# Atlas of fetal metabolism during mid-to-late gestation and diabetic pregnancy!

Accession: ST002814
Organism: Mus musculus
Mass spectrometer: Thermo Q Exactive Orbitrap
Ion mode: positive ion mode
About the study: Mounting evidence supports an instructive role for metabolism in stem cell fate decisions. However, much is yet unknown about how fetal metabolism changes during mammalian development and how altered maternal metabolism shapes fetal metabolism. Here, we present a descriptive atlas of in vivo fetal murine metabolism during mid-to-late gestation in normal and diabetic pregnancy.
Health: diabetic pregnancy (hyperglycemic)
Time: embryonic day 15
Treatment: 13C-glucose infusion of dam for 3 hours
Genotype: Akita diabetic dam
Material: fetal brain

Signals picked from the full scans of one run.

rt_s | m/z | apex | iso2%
1098 | 636.7904 | 1.6e4 | -
1098 | 168.9208 | 1.6e4 | -
1098 | 948.7616 | 1.5e4 | -
1098 | 990.7539 | 1.5e4 | -
1098 | 915.7909 | 1.5e4 | -
1098 | 675.3365 | 1.3e4 | -
1098 | 707.8068 | 1.3e4 | -
1098 | 528.8524 | 1.2e4 | -
1098 | 917.7621 | 1.2e4 | -
1098 | 717.3275 | 1.2e4 | -
1098 | 875.7710 | 1.1e4 | -
1098 | 844.7696 | 1.1e4 | -
1098 | 728.3183 | 1.0e4 | -
1098 | 633.3455 | 9.8e3 | -
1098 | 623.8246 | 9.7e3 | -
1098 | 539.8439 | 8.9e3 | -
1098 | 957.7814 | 8.6e3 | -
1098 | 885.2920 | 8.5e3 | -
1098 | 791.7890 | 8.4e3 | -
1098 | 804.7531 | 8.1e3 | -
1098 | 128.9731 | 7.4e3 | -
1098 | 314.9008 | 6.7e3 | -
1098 | 70.3155 | 6.2e3 | -
1098 | 118.0903 | 4.9e3 | -
1102 | 274.9345 | 1.9e5 | -
1102 | 380.8981 | 1.9e5 | -
1102 | 340.8799 | 1.8e5 | -
1102 | 358.9163 | 1.3e5 | -
1102 | 402.8801 | 1.2e5 | -
1102 | 212.9346 | 7.9e4 | -
1102 | 252.9269 | 7.5e4 | -
1102 | 694.8437 | 5.6e4 | -
1102 | 208.9375 | 4.6e4 | -
1102 | 592.8252 | 3.9e4 | -
1102 | 778.8259 | 3.6e4 | -
1102 | 142.0049 | 3.4e4 | -
1102 | 747.8258 | 2.8e4 | -
1102 | 147.9973 | 1.9e4 | -
1102 | 257.0980 | 1.5e4 | -
1102 | 143.9841 | 1.3e4 | -
1102 | 782.7716 | 1.2e4 | -
1102 | 720.7722 | 1.0e4 | -
1102 | 581.8335 | 1.0e4 | -
1102 | 927.2829 | 9.9e3 | -
1102 | 843.2998 | 9.8e3 | -
1102 | 622.3547 | 7.9e3 | -
1102 | 342.1680 | 6.5e3 | -
1102 | 938.2713 | 6.1e3 | -
1105 | 442.8983 | 3.6e4 | -
1105 | 128.9682 | 3.3e4 | -
1105 | 105.0422 | 2.7e4 | -
1105 | 128.9477 | 2.3e4 | -
1105 | 168.9681 | 1.5e4 | -
1105 | 850.7851 | 1.4e4 | -
1105 | 168.9374 | 1.3e4 | -
1105 | 165.0112 | 1.1e4 | -
1105 | 819.7848 | 1.1e4 | -
1105 | 128.9594 | 1.1e4 | -
1105 | 104.0082 | 8.7e3 | -
1105 | 658.7708 | 8.2e3 | -
1105 | 88.0579 | 5.7e3 | -
1108 | 682.8215 | 2.0e4 | -
1108 | 808.7939 | 1.8e4 | -
1108 | 640.8304 | 1.8e4 | -
1108 | 724.8120 | 1.7e4 | -
1108 | 766.8036 | 1.5e4 | -
1108 | 713.8210 | 1.3e4 | -
1108 | 693.8122 | 1.2e4 | -
1108 | 129.1269 | 6.2e3 | -
1112 | 542.8540 | 4.9e4 | -
1112 | 356.8537 | 4.5e4 | -
1112 | 732.7992 | 3.5e4 | -
1112 | 648.8174 | 3.4e4 | -
1112 | 564.8360 | 3.2e4 | -
1112 | 396.8462 | 2.9e4 | -
1112 | 502.8356 | 2.8e4 | -
1112 | 480.8540 | 2.4e4 | -
1112 | 440.8361 | 1.9e4 | -
1112 | 900.7635 | 1.7e4 | -
1112 | 626.8355 | 1.7e4 | -
1115 | 250.8902 | 1.9e5 | -
1115 | 312.8901 | 1.0e5 | -
1115 | 290.8824 | 9.0e4 | -
1115 | 334.8719 | 8.5e4 | -
1115 | 396.8721 | 5.2e4 | -
1115 | 290.9083 | 3.8e4 | -
1115 | 228.9086 | 3.6e4 | -
1115 | 186.9171 | 3.0e4 | -
1115 | 418.8541 | 2.9e4 | -
1115 | 374.8902 | 2.3e4 | -
1115 | 268.9006 | 2.3e4 | -
1115 | 84.9114 | 1.6e4 | -
1115 | 228.0055 | 1.1e4 | -
1115 | 144.9446 | 1.0e4 | -
1119 | 266.8640 | 1.6e5 | -
1119 | 328.8640 | 7.9e4 | -
1119 | 350.8459 | 5.9e4 | -
1119 | 306.8563 | 5.8e4 | -
1119 | 412.8457 | 3.8e4 | -
1119 | 268.8621 | 2.0e4 | -
1119 | 390.8641 | 1.8e4 | -
1119 | 202.9167 | 1.1e4 | -
1119 | 212.1152 | 8.7e3 | -
1122 | 202.8909 | 5.9e4 | -
1122 | 366.8197 | 4.2e4 | -
1122 | 322.8303 | 4.1e4 | -
1122 | 590.7757 | 3.9e4 | -
1122 | 428.8198 | 3.3e4 | -
1122 | 404.7754 | 1.2e4 | -
1122 | 592.7734 | 1.1e4 | -
1122 | 124.9432 | 1.0e4 | -
1122 | 136.9456 | 9.7e3 | -
1126 | 282.8379 | 1.7e5 | -
1126 | 444.7937 | 5.7e4 | -
1126 | 80.9540 | 4.5e4 | -
1126 | 244.8823 | 4.4e4 | -
1126 | 306.8823 | 4.3e4 | -
1126 | 284.8361 | 4.1e4 | -
1126 | 628.7310 | 3.0e4 | -
1126 | 728.6863 | 2.7e4 | -
1126 | 272.0314 | 2.0e4 | -
1126 | 528.7758 | 1.8e4 | -
1126 | 446.7915 | 1.5e4 | -
1126 | 766.6419 | 1.4e4 | -
1126 | 178.9019 | 1.1e4 | -
1129 | 122.9451 | 1.3e5 | -
1129 | 344.8379 | 8.4e4 | -
1129 | 606.7495 | 5.3e4 | -
1129 | 382.7936 | 5.0e4 | -
1129 | 644.7053 | 4.5e4 | -
1129 | 338.8041 | 3.4e4 | -
1129 | 160.8780 | 3.1e4 | -
1129 | 544.7498 | 2.9e4 | -
1129 | 406.8382 | 2.6e4 | -
1129 | 706.7046 | 2.2e4 | -
1129 | 608.7476 | 2.1e4 | -
1129 | 346.8358 | 1.8e4 | -
1129 | 646.7034 | 1.7e4 | -
1129 | 482.7493 | 1.5e4 | -
1129 | 806.6604 | 1.5e4 | -
1129 | 420.7499 | 1.4e4 | -
1129 | 250.0060 | 1.3e4 | -
1129 | 260.8974 | 1.3e4 | -
1129 | 340.8024 | 1.1e4 | -
1129 | 582.7048 | 1.1e4 | -
1129 | 652.6906 | 1.1e4 | -
1129 | 928.5965 | 1.1e4 | -
1129 | 702.6677 | 1.0e4 | -
1132 | 422.8118 | 7.1e4 | -
1132 | 176.8682 | 3.9e4 | -
1132 | 744.6606 | 3.4e4 | -
1132 | 421.1710 | 2.5e4 | -
1132 | 164.8968 | 2.4e4 | -
1132 | 506.7939 | 2.3e4 | -
1132 | 844.6169 | 2.2e4 | -
1132 | 216.9083 | 1.7e4 | -
1132 | 273.0720 | 1.6e4 | -
1132 | 782.6146 | 1.6e4 | -
1132 | 610.7007 | 1.5e4 | -
1132 | 157.9788 | 1.5e4 | -
1132 | 384.7915 | 1.4e4 | -
1132 | 176.9064 | 1.3e4 | -
1132 | 944.5728 | 1.3e4 | -
1132 | 302.8078 | 1.2e4 | -
1132 | 626.7220 | 1.1e4 | -
1132 | 546.7472 | 1.0e4 | -
1132 | 710.6554 | 9.5e3 | -
1132 | 591.7230 | 9.3e3 | -
1132 | 81.9880 | 9.2e3 | -
1132 | 664.6768 | 8.3e3 | -
1132 | 145.0965 | 7.3e3 | -
1132 | 220.1765 | 6.7e3 | -
1132 | 300.2000 | 6.4e3 | -
1136 | 360.8117 | 2.1e5 | -
1136 | 322.8561 | 1.9e5 | -
1136 | 438.7857 | 1.5e5 | -
1136 | 218.8647 | 1.3e5 | -
1136 | 180.8706 | 1.2e5 | -
1136 | 243.9793 | 1.1e5 | -
1136 | 234.8386 | 1.1e5 | -
1136 | 476.7415 | 1.1e5 | -
1136 | 460.7675 | 9.8e4 | -
1136 | 300.8098 | 9.6e4 | -
1136 | 622.7234 | 9.5e4 | -
1136 | 316.7836 | 8.8e4 | -
1136 | 198.9218 | 7.8e4 | -
1136 | 79.9899 | 7.4e4 | -
1136 | 262.8543 | 7.4e4 | -
1136 | 398.7677 | 6.6e4 | -
1136 | 522.7677 | 6.3e4 | -
1136 | 362.8096 | 6.1e4 | -
1136 | 660.6790 | 6.0e4 | 49
1136 | 414.7417 | 5.5e4 | -
1136 | 354.7778 | 4.8e4 | -
1136 | 440.7837 | 4.7e4 | -
1136 | 624.7217 | 4.4e4 | -
1136 | 172.9186 | 3.9e4 | -
1136 | 324.8539 | 3.9e4 | -
1136 | 462.7655 | 3.8e4 | -
1136 | 560.7233 | 3.8e4 | 46
1136 | 760.6346 | 3.6e4 | 61
1136 | 160.9239 | 3.5e4 | -
1136 | 540.7397 | 3.5e4 | -
1136 | 722.6782 | 3.1e4 | -
1136 | 370.7518 | 3.1e4 | -
1136 | 160.9075 | 2.9e4 | -
1136 | 400.7656 | 2.4e4 | -
1136 | 524.7658 | 2.3e4 | -
1136 | 98.9258 | 2.2e4 | -
1136 | 860.5906 | 2.1e4 | 81
1136 | 280.8262 | 2.1e4 | -
1136 | 776.6082 | 2.0e4 | -
1136 | 245.9777 | 2.0e4 | -
1136 | 822.6348 | 1.9e4 | -
1136 | 160.9061 | 1.7e4 | -
1136 | 222.9007 | 1.7e4 | -
1136 | 356.7758 | 1.7e4 | -
1136 | 372.7499 | 1.6e4 | -
1136 | 798.5902 | 1.5e4 | -
1136 | 598.6787 | 1.5e4 | -
1136 | 178.8977 | 1.4e4 | -
1136 | 876.5652 | 1.4e4 | -
1136 | 746.6595 | 1.4e4 | -
1136 | 778.6069 | 1.3e4 | -
1136 | 250.0907 | 1.3e4 | -
1136 | 178.8457 | 1.3e4 | -
1136 | 351.1294 | 1.2e4 | -
1136 | 840.6082 | 1.2e4 | -
1136 | 436.7229 | 1.1e4 | -
1136 | 198.8976 | 1.1e4 | -
1136 | 236.8368 | 1.1e4 | -
1136 | 112.9310 | 1.0e4 | -
1136 | 200.9202 | 9.9e3 | -
1136 | 946.5691 | 9.8e3 | -
1136 | 220.8629 | 9.6e3 | -
1136 | 700.6317 | 9.3e3 | -
1136 | 569.7090 | 9.2e3 | -
1136 | 279.1087 | 7.0e3 | -
1139 | 238.8744 | 1.8e5 | -
1139 | 288.0051 | 1.2e5 | 19
1139 | 638.6971 | 8.2e4 | -
1139 | 538.7416 | 6.9e4 | -
1139 | 232.0391 | 5.8e4 | -
1139 | 176.8483 | 5.7e4 | -
1139 | 640.6954 | 4.3e4 | 39
1139 | 478.7395 | 4.2e4 | -
1139 | 240.8724 | 4.2e4 | -
1139 | 137.9796 | 4.0e4 | -
1139 | 676.6526 | 3.5e4 | -
1139 | 576.6970 | 3.3e4 | -
1139 | 738.6521 | 3.3e4 | -
1139 | 424.8095 | 2.3e4 | -
1139 | 160.8935 | 2.3e4 | -
1139 | 212.1024 | 2.1e4 | -
1139 | 94.9261 | 2.1e4 | -
1139 | 678.6507 | 2.0e4 | 43
1139 | 176.9023 | 2.0e4 | -
1139 | 416.7395 | 2.0e4 | -
1139 | 578.6954 | 1.7e4 | -
1139 | 740.6511 | 1.7e4 | 89
1139 | 724.6779 | 1.7e4 | -
1139 | 176.8848 | 1.6e4 | -
1139 | 380.7816 | 1.5e4 | -
1139 | 611.6998 | 1.4e4 | -
1139 | 692.6782 | 1.3e4 | -
1139 | 94.9402 | 1.3e4 | -
1139 | 962.5442 | 1.2e4 | -
1139 | 342.8261 | 1.1e4 | -
1139 | 180.8768 | 1.0e4 | -
1139 | 719.6418 | 1.0e4 | -
1139 | 842.6103 | 9.8e3 | -
1139 | 734.6679 | 9.6e3 | -
1139 | 350.0051 | 9.2e3 | -
1139 | 764.6329 | 9.1e3 | -
1139 | 653.6906 | 9.1e3 | -
1139 | 176.9371 | 8.6e3 | -
1139 | 898.5455 | 8.3e3 | -
1139 | 718.6441 | 7.3e3 | -
1139 | 800.6209 | 6.6e3 | -
1143 | 277.0933 | 7.4e4 | -
1143 | 153.9570 | 2.0e4 | -
1143 | 176.8883 | 1.9e4 | -
1143 | 838.6087 | 1.8e4 | -
1143 | 498.7234 | 1.7e4 | -
1143 | 176.8581 | 1.6e4 | -
1143 | 824.6337 | 1.2e4 | -
1143 | 691.6781 | 1.2e4 | -
1143 | 514.6973 | 1.2e4 | -
1143 | 618.6872 | 1.1e4 | -
1143 | 878.5633 | 1.1e4 | -
1143 | 351.0974 | 1.1e4 | -
1143 | 698.6336 | 1.1e4 | -
1143 | 800.5872 | 1.0e4 | -
1143 | 250.0361 | 1.0e4 | -
1143 | 154.9172 | 1.0e4 | -
1143 | 650.6870 | 9.4e3 | -
1143 | 649.6873 | 9.0e3 | -
1143 | 132.0762 | 8.9e3 | -
1143 | 180.9850 | 8.9e3 | -
1143 | 684.6904 | 8.5e3 | -
1143 | 784.6462 | 8.4e3 | -
1143 | 853.6004 | 8.0e3 | -
1143 | 783.6460 | 7.0e3 | -
1143 | 88.0579 | 6.2e3 | -
1146 | 94.9197 | 2.8e4 | -
1146 | 711.6550 | 1.1e4 | -
1146 | 699.6650 | 9.2e3 | -
1146 | 668.6645 | 8.8e3 | -
1146 | 753.6460 | 7.8e3 | -
1146 | 752.6453 | 7.4e3 | -
1146 | 452.6964 | 6.3e3 | -
1150 | 94.9337 | 1.1e4 | -
1150 | 700.6644 | 1.1e4 | -
1150 | 568.7094 | 8.9e3 | -
1150 | 139.9773 | 7.7e3 | -
1153 | 780.6079 | 9.0e3 | -
1164 | 198.0061 | 5.6e3 | -
1164 | 129.0654 | 5.1e3 | -
1164 | 99.0552 | 5.0e3 | -
1164 | 227.1990 | 4.8e3 | -
1164 | 118.0903 | 4.6e3 | -
1167 | 84.0446 | 5.2e3 | -
1170 | 212.0898 | 7.4e4 | -
1170 | 212.1765 | 2.4e4 | -
1170 | 579.7001 | 6.5e3 | -
1170 | 187.1318 | 5.3e3 | -
1170 | 156.9799 | 4.8e3 | -
1174 | 418.7538 | 1.3e4 | -
1174 | 212.0533 | 8.5e3 | -
1174 | 101.0709 | 6.5e3 | -
1174 | 255.2304 | 4.9e3 | -
1177 | 336.8085 | 2.3e4 | -
1177 | 387.9609 | 8.4e3 | -
1177 | 374.7735 | 8.3e3 | -
1177 | 500.6990 | 6.9e3 | -
1177 | 402.7801 | 6.2e3 | -
1180 | 254.8636 | 2.7e4 | -
1180 | 372.7759 | 1.6e4 | -
1180 | 332.7869 | 1.4e4 | -
1180 | 212.1136 | 1.3e4 | -
1180 | 454.7219 | 1.2e4 | -
1180 | 536.6657 | 9.6e3 | -
1180 | 456.7188 | 8.5e3 | -
1180 | 212.0672 | 7.6e3 | -
1180 | 184.1325 | 6.7e3 | -
1180 | 228.8842 | 6.5e3 | -
1180 | 211.1684 | 5.3e3 | -
1180 | 180.1011 | 5.2e3 | -
1180 | 159.1010 | 4.7e3 | -
1184 | 290.8305 | 2.0e4 | -
1184 | 520.6912 | 1.0e4 | -
1184 | 280.8430 | 5.7e3 | -
1184 | 256.8616 | 5.6e3 | -
1187 | 234.8639 | 3.3e4 | -
1187 | 250.8420 | 2.5e4 | -
1187 | 320.8349 | 1.6e4 | -
1187 | 438.7476 | 1.3e4 | -
1187 | 212.8509 | 1.1e4 | -
1187 | 236.8622 | 1.1e4 | -
1187 | 292.8287 | 9.1e3 | -
1187 | 224.1273 | 7.6e3 | -
1187 | 252.8398 | 6.3e3 | -
1187 | 376.8005 | 5.9e3 | -
1187 | 522.6907 | 5.9e3 | -
1187 | 440.7450 | 5.5e3 | -
1191 | 152.9194 | 3.4e4 | -
1191 | 194.8760 | 2.8e4 | -
1191 | 274.8569 | 2.3e4 | -
1191 | 356.8018 | 2.0e4 | -
1191 | 316.8136 | 1.6e4 | -
1191 | 250.8955 | 1.3e4 | -
1191 | 332.8399 | 9.9e3 | -
1191 | 358.7998 | 7.5e3 | -
1191 | 504.7176 | 7.2e3 | -
1191 | 342.8258 | 6.7e3 | -
1191 | 406.8378 | 6.7e3 | -
1191 | 294.8845 | 6.6e3 | -
1191 | 346.8360 | 5.7e3 | -
1191 | 108.0806 | 5.1e3 | -
1194 | 212.0616 | 4.8e4 | -
1194 | 218.8905 | 4.0e4 | 35
1194 | 238.8899 | 2.1e4 | -
1194 | 174.8951 | 1.3e4 | -
1194 | 366.8200 | 1.1e4 | -
1194 | 410.8173 | 1.1e4 | -
1194 | 244.8821 | 9.1e3 | -
1194 | 422.7734 | 8.7e3 | -
1194 | 590.7755 | 8.4e3 | -
1194 | 428.8200 | 7.6e3 | -
1194 | 372.8615 | 7.3e3 | -
1194 | 276.8545 | 7.2e3 | -
1194 | 212.9108 | 7.0e3 | -
1194 | 328.8724 | 6.1e3 | -
1194 | 118.0721 | 6.0e3 | -
1194 | 151.0859 | 4.6e3 | -
1198 | 266.8642 | 2.7e4 | -
1198 | 142.0259 | 2.6e4 | -
1198 | 234.8687 | 2.5e4 | -
1198 | 258.8830 | 2.2e4 | -
1198 | 211.9562 | 1.5e4 | -
